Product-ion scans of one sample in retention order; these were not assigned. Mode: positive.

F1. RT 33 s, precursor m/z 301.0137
strong (>30%): 185.0816 186.0885 221.0578
medium (5-30%): 107.0604 108.0681 120.0804 169.0632 184.0726 187.0915 204.0329 206.0287 219.0417 222.0622 223.0559
weak (<5%): 131.0595 158.0711 159.0778

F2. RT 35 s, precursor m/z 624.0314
strong (>30%): 622.0287
medium (5-30%): 540.0045
weak (<5%): 475.9917 477.9871 558.0135

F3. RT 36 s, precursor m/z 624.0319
strong (>30%): 622.0289
medium (5-30%): 540.0045
weak (<5%): 477.9877 558.0145

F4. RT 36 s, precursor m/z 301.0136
strong (>30%): 185.0816 186.0891 221.0572
medium (5-30%): 107.0594 108.0681 159.0764 169.0615 170.0685 187.0914 204.0315 206.0275 219.0431 222.0604 223.0542
weak (<5%): 146.0698 158.0708 184.0714

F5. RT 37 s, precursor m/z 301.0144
strong (>30%): 185.0818 186.0887 221.0568
medium (5-30%): 107.0603 108.0680 169.0627 187.0928 204.0308 206.0285 219.0425 220.0486 222.0620 223.0537
weak (<5%): 170.0687

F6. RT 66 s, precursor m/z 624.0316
strong (>30%): 622.0289
medium (5-30%): 540.0042
weak (<5%): 393.9694 455.9850 475.9922 477.9880 558.0150

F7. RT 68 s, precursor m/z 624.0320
strong (>30%): 622.0290
medium (5-30%): 477.9873 540.0046
weak (<5%): 475.9916 558.0147

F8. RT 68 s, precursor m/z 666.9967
strong (>30%): 622.0259
medium (5-30%): 475.9786 540.0046 622.1021 623.0294 624.0312
weak (<5%): 313.9395 386.7134 393.9731 415.9770 455.9853 478.0387 529.9680 558.0428 602.0233 621.3792

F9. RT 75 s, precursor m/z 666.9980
strong (>30%): 622.0264
medium (5-30%): 540.0076 623.0295 624.0292
weak (<5%): 248.9298 353.9508 457.9953 477.9810 558.0113 584.0326 602.0212

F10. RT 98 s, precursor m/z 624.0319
strong (>30%): 622.0286
medium (5-30%): 477.9876 540.0043
weak (<5%): 393.9695 475.9913 558.0144

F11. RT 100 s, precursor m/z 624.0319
strong (>30%): 622.0287
medium (5-30%): 540.0038
weak (<5%): 393.9696 475.9930 477.9879 558.0146

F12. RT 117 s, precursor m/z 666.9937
strong (>30%): 622.0272
medium (5-30%): 540.0003 602.0194 622.1013 623.0321 624.0316
weak (<5%): 443.8556 558.0031 649.4975

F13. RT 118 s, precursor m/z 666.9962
strong (>30%): 622.0261
medium (5-30%): 540.0064 602.0229 623.0316
weak (<5%): 289.9358 477.9939 558.0168 622.1153 622.1654

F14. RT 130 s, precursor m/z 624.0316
strong (>30%): 622.0289
medium (5-30%): 540.0048
weak (<5%): 477.9877 558.0148

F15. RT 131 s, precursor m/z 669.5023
strong (>30%): 622.0270
medium (5-30%): 152.0553 360.0049 394.9618 413.9733 457.9786 475.9892 540.0024 603.0173 603.3325 622.1112 622.1309 623.0296 624.0378
weak (<5%): 60.8931 227.9197 289.9391 395.7997 455.9825 507.9173 602.0176 649.0062

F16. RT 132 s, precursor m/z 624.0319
strong (>30%): 622.0289
medium (5-30%): 477.9879 540.0039
weak (<5%): 393.9691 475.9911 558.0154

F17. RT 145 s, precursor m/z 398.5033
strong (>30%): 115.9583 336.9910
medium (5-30%): 121.9811 133.9285 133.9695 159.9675 195.1098 204.9742 245.9422 267.9406 270.8924 271.9283 291.9463 295.9734 307.9564 316.9771 331.9482 371.9620 372.7963 375.9541 393.9732 395.9712

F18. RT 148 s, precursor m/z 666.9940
strong (>30%): 622.0267
medium (5-30%): 210.0711 246.1060 290.9352 455.9771 457.3661 475.9900 540.0067 602.0203 623.0314
weak (<5%): 167.9975 209.9732 312.0441 331.9484 400.7544 403.9028 452.7146 477.9865 533.0569 621.9047 622.1561 655.1633

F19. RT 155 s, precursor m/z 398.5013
strong (>30%): 115.9605 133.9708
medium (5-30%): 113.9640 117.9606 151.9780 157.9649 177.9759 243.9342 245.9407 247.9290 254.9264 256.8813 264.2078 268.9220 270.9236 274.9775 290.9272 311.9492 316.9899 331.9517 355.9587 373.9637

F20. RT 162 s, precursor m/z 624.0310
strong (>30%): 622.0287
medium (5-30%): 477.9871 540.0041
weak (<5%): 393.9691 475.9919 558.0145

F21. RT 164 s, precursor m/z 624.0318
strong (>30%): 622.0286
medium (5-30%): 540.0042
weak (<5%): 393.9685 477.9876 558.0145

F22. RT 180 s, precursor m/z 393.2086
strong (>30%): 393.2074
medium (5-30%): 146.1311 153.0890 172.0720 173.1296 183.0764 199.0865 213.0578 214.0308 235.0432 235.0628 241.0634 269.1548 305.1375 309.1481 311.1649 325.1407 327.1600 329.1708 330.1789 347.1909 371.1212

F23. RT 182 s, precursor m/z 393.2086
strong (>30%): 393.2095
medium (5-30%): 112.0852 120.0809 136.0613 165.0897 188.0777 211.0441 218.1361 226.0421 257.0774 291.1217 294.1431 307.1346 308.1431 311.1653 325.1469 327.1605 328.1593 329.1741 347.1880 348.1802 365.1954

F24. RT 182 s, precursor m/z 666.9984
strong (>30%): 622.0253
medium (5-30%): 166.0093 205.1650 331.9521 355.8459 393.9631 413.2376 477.9884 517.9520 540.0019 540.9991 602.0222 622.1091 623.0253 623.1261 624.0418
weak (<5%): 116.0808 129.0668 372.3898 382.0566 492.0814 496.7044

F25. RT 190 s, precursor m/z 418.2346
strong (>30%): 136.0752 183.1484 192.1003 193.0961 248.1591
medium (5-30%): 110.0705 129.1013 130.0861 137.0786 147.1093 149.0238 155.0811 169.1304 181.1345 205.1336 213.1244 224.0530 230.1497 258.1461 311.2064 325.2230 355.1921

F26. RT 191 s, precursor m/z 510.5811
strong (>30%): 110.0710 129.1031 136.0746 155.0821 157.0977 164.1150 175.1198 209.1020 227.1061 304.1606 337.1939 417.2422 488.2795
medium (5-30%): 169.0961 171.0584 199.1078 226.1200 250.1167 379.1751 379.6862 418.2415 493.2500

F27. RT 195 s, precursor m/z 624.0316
strong (>30%): 622.0291
medium (5-30%): 540.0048
weak (<5%): 393.9685 455.9856 477.9876 558.0145

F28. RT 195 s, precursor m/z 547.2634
strong (>30%): 129.1021 199.1054 227.1022
medium (5-30%): 110.0713 127.0863 138.1261 155.0811 169.1303 183.1509 195.1158 200.1100 210.1596 224.9495 228.1666 230.1495 255.0511 290.0598 333.1662 409.1180 454.2571 465.4785 544.2485

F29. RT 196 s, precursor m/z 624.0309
strong (>30%): 622.0286
medium (5-30%): 540.0041
weak (<5%): 475.9911 477.9871 558.0140

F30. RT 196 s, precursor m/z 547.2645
strong (>30%): 129.1015 199.1066 227.1005
medium (5-30%): 130.1037 155.0806 165.0528 169.1329 183.1479 200.1725 209.0930 210.1595 228.1041 228.1687 230.1497 290.0610 308.2006 314.2072 393.1624 406.1804 426.2707 494.0027 513.5459

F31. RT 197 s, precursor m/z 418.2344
strong (>30%): 129.1009 136.0750 155.0798 230.1468 248.1571 318.1438
medium (5-30%): 110.0711 119.0485 132.1014 148.1142 152.9439 169.1348 192.1016 193.0989 210.1590 237.1212 267.1106 327.1994 329.2176 337.1783 355.1966 357.2066

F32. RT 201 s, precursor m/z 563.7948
strong (>30%): 129.1029 130.0857 141.1013 155.0815 201.0678 215.0997 227.0996 254.1442 258.1439 268.1251 526.2383
medium (5-30%): 169.0943 173.0719 185.0921 197.1286 199.1066 230.1457 240.1328 272.1487 326.1670 427.1590 468.1869

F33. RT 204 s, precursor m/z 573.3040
strong (>30%): 156.0108 285.0199 287.0157
medium (5-30%): 129.1024 137.9050 155.0786 157.0134 158.0083 199.1088 226.1211 227.1013 227.1611 250.1670 285.0689 286.0190 288.0196 289.0135 321.6678 338.2102 393.1624 407.1704 536.2925

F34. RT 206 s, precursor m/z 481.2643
strong (>30%): 481.2579
medium (5-30%): 101.0932 102.0541 105.0687 110.0707 129.1007 143.1167 158.1022 168.1185 171.0538 171.1490 186.1308 199.8724 204.1099 210.1593 213.1225 245.1262 353.6703 358.9886 376.9951 417.2310 434.7523

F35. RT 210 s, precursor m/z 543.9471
strong (>30%): 127.0485 129.1013 173.0511 201.1236 213.0853 226.1530 284.1215 285.1240 355.1905
medium (5-30%): 145.0603 171.0767 171.1139 185.0902 189.0836 307.1421 325.2184 337.1536 383.1876 408.1851 471.3257 528.2626 537.2596

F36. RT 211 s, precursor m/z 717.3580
strong (>30%): 101.0696 110.0686 129.1034 157.0979 167.0788 175.1197 185.0927 208.1054 230.1163 238.1152 256.1287 270.1453 297.1463 339.1665 356.1891 357.1733 363.1647 402.2440 588.3059 589.3102 675.0115 701.3926

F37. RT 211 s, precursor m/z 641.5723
strong (>30%): 115.0870 129.1024 199.1078 216.1331 226.1196 227.1027 256.1635 269.1200 297.1906 315.2014 602.0176
medium (5-30%): 198.1202 207.1514 210.1610 224.1002 250.1576 352.1639 353.2130 377.1459 481.2402 498.2640 593.3299

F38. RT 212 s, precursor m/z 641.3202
strong (>30%): 129.1015 199.1068 216.1332 226.1176 227.1044 230.1439 269.1210 297.1904 315.2008
medium (5-30%): 155.0821 173.0920 183.1518 224.0995 256.1659 311.1634 324.1550 327.1635 409.1159 498.2630 540.3000 593.3389 611.3488

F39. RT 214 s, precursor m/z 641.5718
strong (>30%): 129.1017 198.1226 199.1069 216.1329 226.1169 227.1018 297.1909 315.1991
medium (5-30%): 115.0858 155.0807 230.1495 256.1646 269.1255 280.1648 325.1494 352.1553 409.1190 450.1956 498.2622 499.2625 540.3076 593.3368

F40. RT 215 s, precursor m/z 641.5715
strong (>30%): 129.1018 216.1336 226.1162 227.1031 315.2016
medium (5-30%): 115.0861 155.0802 198.1220 199.1067 217.1363 230.1475 256.1630 269.1241 297.1912 316.2051 325.1537 370.1744 409.1155 429.2753 498.2644 593.3342 611.3450

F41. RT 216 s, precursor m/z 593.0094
strong (>30%): 307.0004 308.9992
medium (5-30%): 199.1062 308.0056 309.9994
weak (<5%): 156.0128 224.1006 261.1569 287.0113 325.0129

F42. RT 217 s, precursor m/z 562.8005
strong (>30%): 110.0699 129.1029 136.0744 155.0788 197.1289 437.2036
medium (5-30%): 120.0665 137.0770 152.0553 169.1337 192.1012 193.0932 223.1064 237.1197 283.1255 318.1440 330.0894 339.1979 394.2182 419.1834 474.2672 492.2841

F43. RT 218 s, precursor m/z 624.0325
strong (>30%): 622.0287
medium (5-30%): 477.9874 540.0043
weak (<5%): 393.9696 475.9920 558.0146

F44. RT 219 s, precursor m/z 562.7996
strong (>30%): 129.1022 130.1026 136.0753 137.0794 155.0803 181.1318 192.0997 256.1663 318.1406 329.2186 437.2018 492.2822
medium (5-30%): 127.0849 197.1297 230.1518 254.1446 283.1214 325.2261 339.1965 453.7302 456.2635 545.3110

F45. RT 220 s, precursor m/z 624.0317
strong (>30%): 622.0286
medium (5-30%): 540.0036
weak (<5%): 393.9692 475.9913 477.9883 558.0143

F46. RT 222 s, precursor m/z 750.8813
strong (>30%): 120.0801 126.0533 129.0649 129.1035 156.0757 181.0981 195.1128 226.1159 230.1477 240.0941 257.1224 295.1404 355.1603 356.1365 368.1539 420.2260 428.2475 456.7132 549.2657 557.2855 602.0212 729.9319

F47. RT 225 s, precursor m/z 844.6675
strong (>30%): 129.1028 155.0801 198.1217 199.1069 216.1350 226.1164 230.1503 315.1996 370.1710 629.3445
medium (5-30%): 227.1051 230.8881 256.1623 267.1886 295.1407 316.2072 355.1581 446.2680 498.2665 677.3724 711.3437 824.4199

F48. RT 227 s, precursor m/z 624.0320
strong (>30%): 622.0287
medium (5-30%): 477.9869 540.0046
weak (<5%): 393.9685 558.0143

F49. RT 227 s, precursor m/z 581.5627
strong (>30%): 129.1015 199.1068 227.1017
medium (5-30%): 136.0736 155.0824 183.1456 186.0865 213.0825 228.1665 230.1481 242.1116 256.1672 326.1708 327.1982 391.1896 399.1464 428.2923 454.2594 483.2874 529.2757 544.2394 547.2824

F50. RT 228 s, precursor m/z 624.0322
strong (>30%): 622.0289
medium (5-30%): 477.9870 540.0045
weak (<5%): 393.9693 558.0140

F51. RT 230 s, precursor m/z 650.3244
strong (>30%): 110.0726 120.0791 129.1013 156.0754 181.0960 209.0908 226.1183 230.1501 259.0849 323.1713 355.1552 356.1387 357.1420 452.2125 456.7149 557.2930 565.2924
medium (5-30%): 198.1235 212.1416 269.0671 457.2082 467.1742

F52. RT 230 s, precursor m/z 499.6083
strong (>30%): 110.0722 164.1178 166.0610 199.1038 209.1396 220.1057 223.1533 227.1005 237.1345 240.1348
medium (5-30%): 129.1011 138.0669 186.0935 201.1216 203.1380 211.1084 226.1170 242.1842 251.1517 254.1567 328.1446 350.2195

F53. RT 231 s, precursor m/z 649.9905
strong (>30%): 110.0731 120.0797 129.1037 156.0757 181.0978 209.0919 212.1382 226.1151 259.0837 323.1705 356.1356 452.2171 456.7123 539.2794 557.2900 565.2925
medium (5-30%): 195.1119 198.1207 241.0769 355.1616 457.2142 558.2834

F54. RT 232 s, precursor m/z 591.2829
strong (>30%): 110.0714 132.1004 186.0838 203.1363 209.1003 212.1020 238.1177 283.1372 308.1687 352.1630 407.2384
medium (5-30%): 129.0998 136.0789 155.0802 158.0894 171.0734 173.0720 227.0975 309.1708 352.2055 467.1865 522.2614

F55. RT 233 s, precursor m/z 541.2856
strong (>30%): 110.0711 141.1005 156.0763 169.0962 255.1433
medium (5-30%): 120.0802 129.1036 136.0747 155.0802 157.0819 184.1538 199.1053 201.0857 211.1416 240.1368 268.1692 270.1446 298.1373 423.2310 424.2349 484.7513 525.2837

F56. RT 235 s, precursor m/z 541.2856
strong (>30%): 110.0703 141.1015 156.0762 169.0960 268.1658
medium (5-30%): 93.0441 120.0820 129.1005 157.0774 173.0908 183.1480 201.0881 201.1194 254.1410 255.1426 270.1428 298.1398 417.2131 423.2343 424.2372 445.1994 528.2469

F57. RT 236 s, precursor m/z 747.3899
strong (>30%): 129.1021 136.0762 370.7005 492.2797 643.3383 740.3933
medium (5-30%): 155.0807 167.0838 169.1311 199.1060 230.1498 237.1243 250.1187 265.1184 268.1297 286.1358 393.2130 438.2330 474.2662 688.4014 689.4055 741.3930

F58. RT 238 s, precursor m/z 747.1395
strong (>30%): 129.1024 250.1178 268.1289 318.1424 323.1715 370.7007 492.2788 643.3356 740.3889 741.3917
medium (5-30%): 136.0750 167.0804 230.1496 286.1439 421.2218 468.2422 474.2726 547.2875 586.3182 628.3387 646.3536 742.3914

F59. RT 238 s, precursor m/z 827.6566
strong (>30%): 129.1024 136.0744 169.1306 183.1465 230.1479 237.1194 272.1567 318.1489 393.2124 401.1837 464.2832 492.2840 549.3087 755.3881
medium (5-30%): 114.0551 170.1392 185.0903 200.1776 227.1031 265.1194 340.0637 759.3865

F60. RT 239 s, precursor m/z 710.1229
strong (>30%): 129.1024 169.1314
medium (5-30%): 130.0578 139.0892 155.0812 187.1437 197.1304 199.1072 199.1337 201.1248 209.0972 215.1371 226.1160 227.1038 230.1466 240.1313 250.1155 252.1323 254.1449 318.1453 569.2455 598.3480

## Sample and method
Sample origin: Homo sapiens
Acquired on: maXis
Sample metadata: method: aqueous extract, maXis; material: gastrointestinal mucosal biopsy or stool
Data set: Human dataset
MassIVE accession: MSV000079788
